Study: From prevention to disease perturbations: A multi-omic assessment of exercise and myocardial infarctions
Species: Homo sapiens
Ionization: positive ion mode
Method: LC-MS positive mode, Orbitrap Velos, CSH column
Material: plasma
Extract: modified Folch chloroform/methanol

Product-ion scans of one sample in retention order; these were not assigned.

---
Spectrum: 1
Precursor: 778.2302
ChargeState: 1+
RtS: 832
peakList:
- [281.0461, 26]
- [371.0887, 13]
- [373.2064, 14]
- [431.0002, 14]
- [447.1505, 13]
- [505.1965, 37]
- [742.0102, 16]
- [743.1743, 100]
- [760.7280, 16]
- [761.5596, 15]

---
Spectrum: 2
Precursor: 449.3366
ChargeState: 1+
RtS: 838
peakList:
- [290.2807, 18]
- [291.1472, 17]
- [365.0511, 15]
- [389.1818, 18]
- [391.0996, 23]
- [413.3151, 18]
- [431.1974, 53]
- [432.2297, 16]
- [433.1860, 13]
- [449.3304, 100]

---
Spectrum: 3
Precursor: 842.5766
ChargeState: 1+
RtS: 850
peakList:
- [461.7695, 28]
- [580.1904, 41]
- [667.5479, 27]
- [722.7102, 34]
- [739.4828, 28]
- [742.7257, 27]
- [757.5122, 70]
- [783.6660, 100]
- [806.7252, 49]
- [824.3869, 43]

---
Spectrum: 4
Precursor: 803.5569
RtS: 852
peakList:
- [203.1795, 7]
- [204.0554, 5]
- [219.1590, 100]
- [220.1513, 70]
- [221.1093, 17]
- [561.2026, 5]
- [729.5823, 5]
- [730.4985, 9]
- [785.2803, 4]
- [786.3603, 77]

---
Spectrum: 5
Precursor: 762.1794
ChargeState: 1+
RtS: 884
peakList:
- [147.0651, 20]
- [149.0446, 38]
- [184.0734, 100]
- [221.0844, 23]
- [281.0512, 28]
- [355.0701, 19]
- [400.9846, 77]
- [460.9550, 27]
- [475.0043, 21]
- [534.9688, 80]

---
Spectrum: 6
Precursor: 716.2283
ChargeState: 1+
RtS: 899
peakList:
- [223.0637, 13]
- [237.0793, 65]
- [266.9990, 18]
- [281.0512, 31]
- [285.0097, 18]
- [299.0618, 13]
- [341.0178, 57]
- [355.0701, 100]
- [359.0286, 23]
- [429.0882, 16]

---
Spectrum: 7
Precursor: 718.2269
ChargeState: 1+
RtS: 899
peakList:
- [237.0793, 97]
- [238.0802, 27]
- [239.0758, 31]
- [281.0512, 40]
- [341.0172, 54]
- [342.0180, 26]
- [343.0157, 62]
- [355.0702, 94]
- [356.0705, 55]
- [357.0677, 100]

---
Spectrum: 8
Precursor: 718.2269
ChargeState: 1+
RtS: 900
peakList:
- [373.0738, 16]
- [429.0720, 31]
- [430.0843, 23]
- [431.0643, 64]
- [445.0618, 14]
- [446.1265, 13]
- [447.0933, 34]
- [652.9682, 14]
- [669.0604, 100]
- [683.1481, 53]

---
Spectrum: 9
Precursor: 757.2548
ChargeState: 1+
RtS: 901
peakList:
- [184.0425, 28]
- [501.1461, 18]
- [637.7672, 23]
- [638.9734, 19]
- [697.5369, 92]
- [698.4664, 64]
- [699.5178, 49]
- [700.6385, 19]
- [713.2427, 27]
- [739.3860, 100]

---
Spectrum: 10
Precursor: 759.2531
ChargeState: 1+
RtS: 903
peakList:
- [184.0976, 49]
- [429.0706, 42]
- [503.1760, 39]
- [504.0637, 43]
- [520.4658, 65]
- [676.5098, 30]
- [699.3943, 42]
- [700.6014, 99]
- [723.3787, 59]
- [741.4412, 100]

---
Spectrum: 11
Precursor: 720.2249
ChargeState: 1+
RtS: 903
peakList:
- [184.0730, 41]
- [237.0791, 44]
- [239.0761, 49]
- [283.0482, 26]
- [343.0145, 48]
- [355.0694, 40]
- [356.0705, 30]
- [357.0672, 100]
- [358.0681, 45]
- [359.0677, 36]

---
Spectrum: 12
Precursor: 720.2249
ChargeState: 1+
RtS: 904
peakList:
- [431.0472, 45]
- [432.0462, 32]
- [433.0402, 38]
- [447.0372, 25]
- [448.0596, 16]
- [449.0361, 22]
- [655.0657, 16]
- [670.2703, 20]
- [671.1039, 100]
- [685.1050, 62]

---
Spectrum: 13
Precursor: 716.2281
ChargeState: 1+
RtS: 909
peakList:
- [223.0637, 12]
- [237.0793, 63]
- [266.9989, 21]
- [281.0511, 29]
- [285.0099, 18]
- [299.0617, 13]
- [341.0177, 55]
- [355.0701, 100]
- [359.0287, 23]
- [429.0878, 15]

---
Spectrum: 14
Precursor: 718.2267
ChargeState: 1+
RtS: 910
peakList:
- [184.0730, 34]
- [237.0792, 91]
- [239.0763, 29]
- [281.0509, 41]
- [341.0176, 44]
- [342.0181, 26]
- [343.0146, 61]
- [355.0701, 100]
- [356.0698, 49]
- [357.0674, 95]

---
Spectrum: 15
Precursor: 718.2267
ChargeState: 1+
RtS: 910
peakList:
- [371.1357, 16]
- [373.0138, 20]
- [429.0787, 33]
- [430.1276, 32]
- [431.0224, 78]
- [446.1493, 17]
- [447.1169, 38]
- [668.5233, 21]
- [669.1479, 100]
- [683.2399, 60]

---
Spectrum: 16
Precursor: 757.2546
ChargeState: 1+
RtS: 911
peakList:
- [183.8387, 37]
- [615.4567, 48]
- [633.5531, 36]
- [671.4932, 75]
- [672.5195, 70]
- [697.4143, 100]
- [698.4291, 88]
- [699.3520, 75]
- [738.7855, 60]
- [739.6367, 76]

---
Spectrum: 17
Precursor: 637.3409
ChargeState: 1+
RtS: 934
peakList:
- [311.1322, 4]
- [337.1795, 4]
- [353.1919, 6]
- [367.2090, 12]
- [375.0867, 41]
- [385.1917, 4]
- [417.1601, 4]
- [431.1713, 100]
- [581.2676, 5]
- [637.3326, 45]

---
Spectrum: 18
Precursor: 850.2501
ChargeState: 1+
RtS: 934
peakList:
- [184.0729, 26]
- [223.0628, 21]
- [266.9978, 28]
- [277.2649, 11]
- [281.0504, 43]
- [285.0082, 26]
- [341.0175, 49]
- [355.0698, 100]
- [359.0293, 16]
- [666.5148, 17]

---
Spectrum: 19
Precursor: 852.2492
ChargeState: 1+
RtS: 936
peakList:
- [355.0916, 31]
- [356.1066, 18]
- [357.0552, 22]
- [371.1203, 10]
- [431.1171, 8]
- [445.1968, 8]
- [447.1440, 9]
- [505.1257, 13]
- [579.1440, 7]
- [817.1374, 100]

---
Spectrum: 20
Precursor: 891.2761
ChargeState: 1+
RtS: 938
peakList:
- [697.5899, 72]
- [805.4454, 53]
- [806.4771, 100]
- [808.5942, 64]
- [830.4549, 43]
- [831.4543, 96]
- [847.5045, 37]
- [872.4526, 38]
- [873.4828, 42]
- [874.6399, 38]

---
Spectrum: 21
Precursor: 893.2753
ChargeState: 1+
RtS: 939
peakList:
- [599.2974, 29]
- [607.4306, 100]
- [655.3607, 42]
- [697.7487, 20]
- [773.5910, 20]
- [807.4440, 30]
- [833.6417, 38]
- [835.2292, 27]
- [837.5182, 30]
- [875.6258, 32]

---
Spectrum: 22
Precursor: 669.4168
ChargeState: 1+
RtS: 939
peakList:
- [584.7767, 5]
- [606.3580, 5]
- [609.3488, 5]
- [611.4041, 100]
- [613.3356, 6]
- [633.7069, 6]
- [647.2578, 9]
- [651.6080, 25]
- [653.0042, 6]
- [660.2311, 8]

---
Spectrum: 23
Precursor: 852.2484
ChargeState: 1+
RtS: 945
peakList:
- [355.0700, 40]
- [356.1111, 16]
- [357.0555, 22]
- [371.1213, 10]
- [373.1614, 10]
- [431.0302, 9]
- [446.2759, 9]
- [505.1058, 16]
- [816.0623, 12]
- [817.1847, 100]

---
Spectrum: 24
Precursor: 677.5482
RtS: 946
peakList:
- [184.0733, 100]
- [185.0768, 26]
- [186.0776, 10]

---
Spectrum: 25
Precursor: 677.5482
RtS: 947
peakList:
- [184.0487, 100]
- [185.0320, 21]
- [658.5521, 10]

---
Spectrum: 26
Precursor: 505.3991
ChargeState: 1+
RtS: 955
peakList:
- [385.1710, 12]
- [387.2032, 12]
- [419.8770, 16]
- [420.9069, 15]
- [445.0497, 13]
- [447.0424, 31]
- [469.1591, 13]
- [487.3406, 78]
- [488.3768, 16]
- [497.0446, 100]

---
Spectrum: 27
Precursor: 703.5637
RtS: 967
peakList:
- [184.0881, 100]
- [184.9922, 20]
- [684.5965, 13]
- [685.5759, 4]

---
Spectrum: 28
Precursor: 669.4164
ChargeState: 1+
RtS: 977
peakList:
- [611.3775, 100]

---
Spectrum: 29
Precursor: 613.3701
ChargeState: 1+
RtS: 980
peakList:
- [444.1817, 8]
- [445.1832, 10]
- [500.2431, 45]
- [501.2458, 100]
- [556.3055, 5]
- [557.3083, 27]

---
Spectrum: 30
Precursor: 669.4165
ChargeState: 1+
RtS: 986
peakList:
- [494.5832, 5]
- [545.5487, 4]
- [587.2918, 5]
- [610.6529, 8]
- [611.3731, 100]
- [651.5916, 6]

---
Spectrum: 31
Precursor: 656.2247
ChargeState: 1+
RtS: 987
peakList:
- [237.2080, 19]
- [606.5599, 12]
- [607.1701, 100]

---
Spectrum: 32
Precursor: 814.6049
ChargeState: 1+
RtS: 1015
peakList:
- [146.9817, 41]
- [184.0729, 40]
- [609.4870, 18]
- [631.4694, 100]
- [755.4647, 11]
- [796.5738, 5]

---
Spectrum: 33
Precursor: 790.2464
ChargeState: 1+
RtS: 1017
peakList:
- [184.0732, 100]
- [237.0788, 13]
- [281.0511, 11]
- [285.0096, 5]
- [299.0611, 5]
- [341.0183, 8]
- [355.0698, 24]
- [359.0280, 4]
- [607.4746, 6]

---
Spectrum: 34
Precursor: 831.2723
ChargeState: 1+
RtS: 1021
peakList:
- [184.0010, 48]
- [250.2120, 11]
- [488.5370, 12]
- [506.5983, 15]
- [646.5618, 7]
- [647.5109, 18]
- [711.5213, 34]
- [770.4430, 16]
- [771.5756, 100]
- [772.4742, 29]

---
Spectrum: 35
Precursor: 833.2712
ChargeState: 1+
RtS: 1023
peakList:
- [184.0677, 100]
- [578.1541, 17]
- [693.3862, 15]
- [711.8224, 10]
- [712.5255, 31]
- [747.5623, 38]
- [748.5669, 29]
- [773.5700, 24]
- [774.7625, 10]
- [815.7100, 35]

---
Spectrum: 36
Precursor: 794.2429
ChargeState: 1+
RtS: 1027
peakList:
- [184.0661, 100]
- [185.1686, 8]
- [431.0193, 20]
- [505.1089, 18]
- [506.1871, 15]
- [507.1370, 19]
- [735.5041, 71]
- [744.7386, 25]
- [745.3485, 37]
- [759.3297, 21]

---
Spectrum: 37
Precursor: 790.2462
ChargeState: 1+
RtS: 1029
peakList:
- [281.0996, 29]
- [355.1153, 25]
- [371.0472, 25]
- [429.1113, 52]
- [445.1929, 26]
- [503.0464, 91]
- [519.1508, 14]
- [731.5790, 34]
- [741.1095, 100]
- [755.3437, 31]

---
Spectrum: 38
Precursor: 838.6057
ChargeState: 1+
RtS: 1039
peakList:
- [146.9817, 63]
- [184.0736, 15]
- [236.0292, 23]
- [500.3123, 17]
- [573.4866, 28]
- [595.4698, 100]
- [597.4765, 28]
- [719.4609, 53]
- [721.4678, 14]
- [778.5349, 31]

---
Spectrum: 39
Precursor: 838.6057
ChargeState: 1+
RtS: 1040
peakList:
- [500.3208, 6]
- [653.5387, 27]
- [723.6077, 7]
- [778.5758, 100]
- [779.4938, 6]
- [780.5537, 34]

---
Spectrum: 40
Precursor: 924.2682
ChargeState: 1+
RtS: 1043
peakList:
- [149.0447, 11]
- [266.9990, 26]
- [281.0509, 37]
- [285.0093, 27]
- [299.0622, 15]
- [341.0175, 52]
- [355.0699, 100]
- [359.0280, 23]
- [429.0874, 14]
- [621.4834, 17]

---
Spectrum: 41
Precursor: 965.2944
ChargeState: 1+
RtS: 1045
peakList:
- [778.6958, 27]
- [802.6826, 25]
- [804.3760, 68]
- [806.6210, 19]
- [828.6028, 25]
- [844.4853, 21]
- [880.5741, 100]
- [883.6164, 17]
- [907.6788, 20]
- [947.6532, 27]

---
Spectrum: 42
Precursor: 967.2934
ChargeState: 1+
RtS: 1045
peakList:
- [778.6588, 80]
- [779.6779, 23]
- [804.7891, 100]
- [805.6779, 33]
- [821.7181, 8]
- [881.0652, 8]
- [881.7758, 10]
- [882.7104, 9]
- [907.6607, 13]
- [908.8143, 9]

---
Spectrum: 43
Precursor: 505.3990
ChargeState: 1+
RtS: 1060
peakList:
- [283.1395, 24]
- [417.2241, 13]
- [445.3709, 27]
- [447.1689, 16]
- [463.3751, 15]
- [470.4830, 14]
- [487.4901, 73]
- [488.5222, 32]
- [496.8649, 100]
- [497.5299, 37]

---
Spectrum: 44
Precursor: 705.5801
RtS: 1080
peakList:
- [184.0584, 100]
- [185.0442, 19]
- [686.5901, 14]

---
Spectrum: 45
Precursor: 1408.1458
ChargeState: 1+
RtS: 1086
peakList:
- [124.9999, 11]
- [184.0734, 100]
- [185.0769, 11]

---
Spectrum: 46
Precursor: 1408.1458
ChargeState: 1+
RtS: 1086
peakList:
- [703.7410, 94]
- [704.5623, 100]
- [705.4586, 21]
- [886.7427, 53]
- [887.6353, 73]
- [888.5646, 16]

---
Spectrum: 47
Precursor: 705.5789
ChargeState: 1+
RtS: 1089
peakList:
- [184.0422, 100]
- [185.0064, 19]
- [686.5902, 13]

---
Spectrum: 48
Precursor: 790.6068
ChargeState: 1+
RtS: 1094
peakList:
- [184.0640, 100]
- [524.3170, 5]
- [526.4879, 6]
- [610.6981, 5]
- [649.5643, 35]
- [661.8394, 6]
- [731.6621, 7]
- [732.5923, 48]
- [790.6114, 10]

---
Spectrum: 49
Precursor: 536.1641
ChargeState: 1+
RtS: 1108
peakList:
- [147.0659, 22]
- [149.0450, 35]
- [221.0847, 13]
- [223.0639, 8]
- [281.0514, 100]
- [299.0621, 40]
- [326.9664, 17]
- [341.0182, 16]
- [344.9770, 12]
- [415.0373, 37]

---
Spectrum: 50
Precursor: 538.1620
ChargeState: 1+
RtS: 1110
peakList:
- [147.0657, 40]
- [149.0448, 69]
- [281.0511, 98]
- [282.0514, 51]
- [283.0482, 100]
- [299.0615, 36]
- [301.0587, 44]
- [328.9634, 25]
- [343.0156, 22]
- [417.0349, 52]

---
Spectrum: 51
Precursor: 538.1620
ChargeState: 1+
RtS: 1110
peakList:
- [281.0634, 10]
- [282.0419, 6]
- [283.0175, 11]
- [504.1653, 7]
- [505.1251, 41]
- [520.1624, 24]
- [521.1357, 100]

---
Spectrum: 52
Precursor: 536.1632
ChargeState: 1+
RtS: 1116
peakList:
- [147.0656, 21]
- [149.0448, 33]
- [221.0844, 12]
- [223.0637, 9]
- [281.0511, 100]
- [299.0618, 41]
- [326.9659, 14]
- [341.0176, 16]
- [344.9766, 9]
- [415.0368, 42]

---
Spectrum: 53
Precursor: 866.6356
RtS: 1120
peakList:
- [355.0653, 43]
- [356.0979, 27]
- [357.0323, 27]
- [431.0912, 12]
- [505.0712, 16]
- [579.0743, 12]
- [808.6245, 17]
- [816.0679, 19]
- [817.1442, 100]
- [831.1464, 35]

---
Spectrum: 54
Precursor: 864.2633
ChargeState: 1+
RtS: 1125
peakList:
- [223.0641, 12]
- [237.0792, 64]
- [267.0002, 23]
- [281.0508, 32]
- [285.0099, 19]
- [299.0601, 10]
- [341.0182, 44]
- [355.0701, 100]
- [359.0265, 11]
- [681.4091, 11]

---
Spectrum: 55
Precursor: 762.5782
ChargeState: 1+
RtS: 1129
peakList:
- [124.9997, 4]
- [184.0734, 100]
- [185.0769, 40]
- [186.0776, 37]
- [187.0812, 7]

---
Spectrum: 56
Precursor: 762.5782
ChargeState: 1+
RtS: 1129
peakList:
- [184.0630, 100]
- [185.0562, 45]
- [186.0466, 35]
- [187.0541, 6]

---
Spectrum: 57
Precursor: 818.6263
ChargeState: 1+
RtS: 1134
peakList:
- [184.0533, 100]
- [635.5319, 9]
- [741.0080, 4]
- [758.6913, 4]
- [759.4842, 55]
- [760.5733, 49]
- [780.5768, 38]
- [781.6663, 5]
- [800.5325, 4]
- [801.5681, 4]

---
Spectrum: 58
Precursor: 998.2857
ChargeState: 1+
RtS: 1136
peakList:
- [149.0448, 17]
- [225.0428, 12]
- [266.9989, 39]
- [281.0510, 51]
- [285.0096, 37]
- [299.0615, 17]
- [341.0173, 64]
- [355.0699, 100]
- [359.0280, 25]
- [429.0878, 11]

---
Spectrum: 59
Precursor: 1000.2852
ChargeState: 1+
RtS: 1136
peakList:
- [281.0162, 22]
- [355.0107, 25]
- [429.0122, 40]
- [430.0388, 22]
- [431.0596, 26]
- [503.1145, 24]
- [504.1040, 20]
- [505.0626, 32]
- [964.2600, 28]
- [965.2095, 100]

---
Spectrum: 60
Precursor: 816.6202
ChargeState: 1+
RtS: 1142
peakList:
- [184.0415, 100]
- [502.3810, 7]
- [504.4815, 8]
- [550.3504, 13]
- [631.6092, 5]
- [674.9344, 17]
- [675.6550, 53]
- [757.4825, 14]
- [758.6160, 58]
- [799.6959, 10]

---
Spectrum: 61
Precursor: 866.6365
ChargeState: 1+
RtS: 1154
peakList:
- [478.3712, 4]
- [502.3762, 5]
- [504.2837, 6]
- [528.4009, 13]
- [610.3431, 5]
- [806.5862, 44]
- [807.5079, 9]
- [808.5947, 100]
- [830.6265, 4]

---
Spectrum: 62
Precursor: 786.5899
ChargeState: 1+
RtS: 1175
peakList:
- [184.0564, 100]
- [185.0443, 23]
- [186.0698, 8]
- [743.5206, 7]

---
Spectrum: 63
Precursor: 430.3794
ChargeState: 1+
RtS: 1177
peakList:
- [163.1530, 10]
- [164.0953, 55]
- [165.0717, 100]
- [166.0868, 11]
- [205.1158, 61]
- [219.1490, 7]
- [387.3055, 15]
- [401.3586, 11]
- [411.3435, 10]
- [412.3576, 7]

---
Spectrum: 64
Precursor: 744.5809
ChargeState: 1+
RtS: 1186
peakList:
- [184.0860, 100]
- [184.9713, 16]
- [502.3365, 4]
- [503.3290, 7]
- [602.5253, 11]
- [603.5006, 5]

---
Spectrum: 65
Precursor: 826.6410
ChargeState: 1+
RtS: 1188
peakList:
- [184.0750, 39]
- [464.4024, 24]
- [627.6158, 12]
- [766.6148, 18]
- [767.6452, 100]
- [768.5526, 99]
- [790.6659, 18]
- [794.6688, 13]
- [795.7963, 14]
- [809.7529, 16]

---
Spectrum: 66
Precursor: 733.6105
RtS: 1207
peakList:
- [184.0842, 100]
- [185.0363, 16]
- [714.6155, 13]

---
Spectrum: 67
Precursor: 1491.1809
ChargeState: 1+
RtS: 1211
peakList:
- [731.6204, 56]
- [760.5927, 84]
- [774.6229, 9]
- [943.6466, 100]
- [944.7032, 6]

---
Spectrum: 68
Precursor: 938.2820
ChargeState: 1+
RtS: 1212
peakList:
- [147.0662, 12]
- [223.0639, 13]
- [237.0794, 73]
- [266.9988, 29]
- [281.0515, 44]
- [285.0096, 26]
- [299.0612, 14]
- [341.0180, 70]
- [355.0704, 100]
- [359.0287, 25]

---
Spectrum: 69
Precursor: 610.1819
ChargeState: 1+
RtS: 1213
peakList:
- [149.0453, 14]
- [221.0850, 38]
- [266.9998, 18]
- [281.0518, 27]
- [285.0102, 18]
- [299.0625, 11]
- [355.0709, 100]
- [356.0712, 19]
- [400.9858, 17]
- [415.0378, 11]

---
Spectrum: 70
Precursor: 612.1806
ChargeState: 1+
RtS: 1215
peakList:
- [149.0449, 18]
- [221.0844, 40]
- [223.0810, 17]
- [266.9992, 15]
- [281.0513, 21]
- [283.0484, 16]
- [355.0703, 65]
- [356.0707, 43]
- [357.0678, 100]
- [402.9827, 20]

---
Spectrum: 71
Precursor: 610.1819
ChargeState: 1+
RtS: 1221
peakList:
- [147.0657, 7]
- [149.0450, 12]
- [221.0845, 33]
- [266.9991, 16]
- [281.0513, 24]
- [285.0098, 16]
- [299.0620, 9]
- [355.0703, 100]
- [400.9849, 16]
- [415.0370, 11]

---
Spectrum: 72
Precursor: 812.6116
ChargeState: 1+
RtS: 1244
peakList:
- [184.0157, 100]
- [185.0571, 7]
- [671.6387, 5]
- [752.5389, 22]
- [753.5712, 12]

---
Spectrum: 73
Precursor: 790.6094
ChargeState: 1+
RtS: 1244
peakList:
- [184.0733, 100]
- [185.0768, 43]
- [186.0777, 44]
- [187.0811, 10]

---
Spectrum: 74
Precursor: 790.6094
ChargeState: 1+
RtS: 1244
peakList:
- [184.0342, 100]
- [185.0280, 45]
- [186.0189, 43]
- [187.0219, 11]

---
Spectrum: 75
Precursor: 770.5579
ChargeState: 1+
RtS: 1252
peakList:
- [627.5898, 13]
- [628.5698, 61]
- [629.4910, 100]

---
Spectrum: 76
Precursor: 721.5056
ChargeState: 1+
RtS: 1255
peakList:
- [184.0733, 100]
- [185.0769, 25]
- [186.0776, 13]
- [280.3018, 5]

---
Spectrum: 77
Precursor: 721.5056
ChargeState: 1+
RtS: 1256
peakList:
- [184.0623, 100]
- [185.0609, 23]
- [186.0315, 9]
- [580.5791, 5]
- [597.5690, 8]

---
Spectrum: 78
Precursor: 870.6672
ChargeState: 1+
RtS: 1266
peakList:
- [184.0733, 100]
- [309.2780, 8]

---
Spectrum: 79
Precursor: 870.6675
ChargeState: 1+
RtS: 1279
peakList:
- [490.4475, 5]
- [528.4315, 5]
- [687.5482, 5]
- [810.7164, 7]
- [811.5663, 26]
- [812.5950, 100]
- [824.7647, 4]
- [834.6467, 7]

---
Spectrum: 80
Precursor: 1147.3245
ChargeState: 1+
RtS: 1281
peakList:
- [281.1562, 32]
- [355.1672, 35]
- [371.2023, 15]
- [429.1122, 15]
- [430.1012, 16]
- [504.3474, 11]
- [1083.8212, 13]
- [1089.4019, 15]
- [1111.2839, 19]
- [1112.2161, 100]

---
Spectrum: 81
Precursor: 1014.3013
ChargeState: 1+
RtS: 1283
peakList:
- [237.0794, 92]
- [266.9990, 41]
- [281.0511, 59]
- [285.0096, 35]
- [341.0176, 65]
- [343.0152, 31]
- [355.0700, 100]
- [356.0706, 39]
- [357.0688, 40]
- [359.0288, 31]

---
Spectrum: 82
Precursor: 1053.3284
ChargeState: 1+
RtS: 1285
peakList:
- [427.2760, 31]
- [779.6779, 31]
- [816.6549, 22]
- [849.6798, 25]
- [915.6343, 56]
- [965.3418, 25]
- [968.6761, 100]
- [1009.5112, 31]
- [1016.8298, 27]
- [1034.9946, 29]

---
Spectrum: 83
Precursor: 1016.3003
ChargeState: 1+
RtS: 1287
peakList:
- [357.0759, 27]
- [429.1223, 26]
- [430.1757, 23]
- [431.1365, 41]
- [504.1352, 23]
- [505.1144, 38]
- [506.0856, 26]
- [966.3373, 42]
- [967.2744, 100]
- [981.4076, 38]

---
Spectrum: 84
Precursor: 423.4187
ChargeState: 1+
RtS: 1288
peakList:
- [331.3768, 5]
- [349.3566, 12]
- [369.3634, 100]

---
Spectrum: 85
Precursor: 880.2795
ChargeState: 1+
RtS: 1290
peakList:
- [163.0604, 5]
- [237.0793, 100]
- [238.0800, 26]
- [239.0759, 22]
- [311.0982, 5]

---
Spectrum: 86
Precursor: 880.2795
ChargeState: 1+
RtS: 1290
peakList:
- [237.0750, 13]
- [238.0748, 5]
- [609.2094, 4]
- [829.4553, 4]
- [830.4722, 21]
- [831.2774, 100]

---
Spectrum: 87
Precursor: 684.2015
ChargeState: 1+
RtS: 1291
peakList:
- [147.0659, 15]
- [149.0456, 19]
- [221.0842, 41]
- [225.0429, 22]
- [266.9995, 15]
- [281.0509, 23]
- [341.0177, 100]
- [355.0704, 47]
- [359.0287, 42]
- [429.0861, 19]

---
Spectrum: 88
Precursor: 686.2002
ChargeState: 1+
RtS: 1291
peakList:
- [149.0448, 35]
- [221.0844, 57]
- [341.0177, 100]
- [342.0181, 65]
- [343.0157, 81]
- [355.0702, 49]
- [356.0706, 33]
- [357.0679, 42]
- [359.0286, 45]
- [361.0262, 35]

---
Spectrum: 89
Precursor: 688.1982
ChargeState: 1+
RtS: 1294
peakList:
- [149.0448, 34]
- [221.0842, 40]
- [223.0804, 30]
- [341.0174, 39]
- [342.0180, 51]
- [343.0151, 100]
- [344.0158, 52]
- [345.0134, 30]
- [357.0676, 46]
- [361.0260, 44]

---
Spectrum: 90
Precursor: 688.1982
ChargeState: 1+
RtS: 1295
peakList:
- [343.0046, 15]
- [356.0865, 9]
- [357.0583, 21]
- [358.0589, 10]
- [359.0187, 9]
- [429.0716, 19]
- [430.1268, 34]
- [431.1020, 100]
- [432.0938, 70]
- [433.0793, 68]

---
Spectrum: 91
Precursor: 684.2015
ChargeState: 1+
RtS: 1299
peakList:
- [149.0449, 20]
- [207.0325, 13]
- [221.0844, 40]
- [225.0431, 17]
- [281.0512, 18]
- [341.0178, 100]
- [355.0702, 57]
- [359.0286, 43]
- [400.9849, 14]
- [429.0885, 33]

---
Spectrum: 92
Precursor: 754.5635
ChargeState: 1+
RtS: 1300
peakList:
- [393.2079, 100]
- [394.0977, 16]
- [735.6078, 26]
- [736.5043, 10]

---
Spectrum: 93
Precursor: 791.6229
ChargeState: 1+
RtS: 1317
peakList:
- [184.0733, 100]
- [185.0768, 32]
- [186.0775, 23]

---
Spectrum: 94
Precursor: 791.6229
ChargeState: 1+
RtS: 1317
peakList:
- [184.0528, 100]
- [185.0347, 33]
- [186.0208, 21]

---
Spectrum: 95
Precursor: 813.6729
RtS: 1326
peakList:
- [184.0316, 100]
- [185.0782, 25]
- [186.1321, 8]
- [795.7855, 26]
- [804.7969, 5]

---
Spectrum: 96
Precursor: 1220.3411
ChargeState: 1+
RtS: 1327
peakList:
- [324.9952, 16]
- [355.1672, 38]
- [429.2128, 57]
- [430.1547, 19]
- [503.2017, 18]
- [504.1976, 15]
- [785.8190, 44]
- [1184.4835, 33]
- [1185.5250, 40]
- [1186.3483, 100]

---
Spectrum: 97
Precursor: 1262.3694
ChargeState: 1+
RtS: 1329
peakList:
- [833.7491, 13]
- [834.6683, 19]
- [947.7301, 15]
- [1087.1686, 13]
- [1101.1505, 42]
- [1174.4709, 21]
- [1175.0798, 100]
- [1192.8983, 31]
- [1232.6842, 16]
- [1244.9648, 13]

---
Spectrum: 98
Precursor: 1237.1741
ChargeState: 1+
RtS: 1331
peakList:
- [1026.9623, 10]
- [1100.2267, 7]
- [1101.0854, 30]
- [1115.0503, 32]
- [1130.3536, 15]
- [1131.1104, 61]
- [1188.9589, 100]
- [1203.0084, 40]
- [1205.1022, 18]
- [1220.9679, 27]

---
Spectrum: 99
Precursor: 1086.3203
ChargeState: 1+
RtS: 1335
peakList:
- [355.0472, 54]
- [429.1401, 24]
- [503.1382, 59]
- [578.1448, 21]
- [725.0641, 27]
- [959.5283, 25]
- [1037.1472, 66]
- [1038.1768, 100]
- [1052.3407, 25]
- [1068.6045, 25]

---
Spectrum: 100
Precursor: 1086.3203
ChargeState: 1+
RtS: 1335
peakList:
- [266.9525, 15]
- [281.0339, 38]
- [355.0703, 39]
- [429.0803, 44]
- [445.1970, 20]
- [503.1846, 30]
- [973.8043, 18]
- [998.0125, 16]
- [1037.2471, 100]
- [1051.4128, 24]
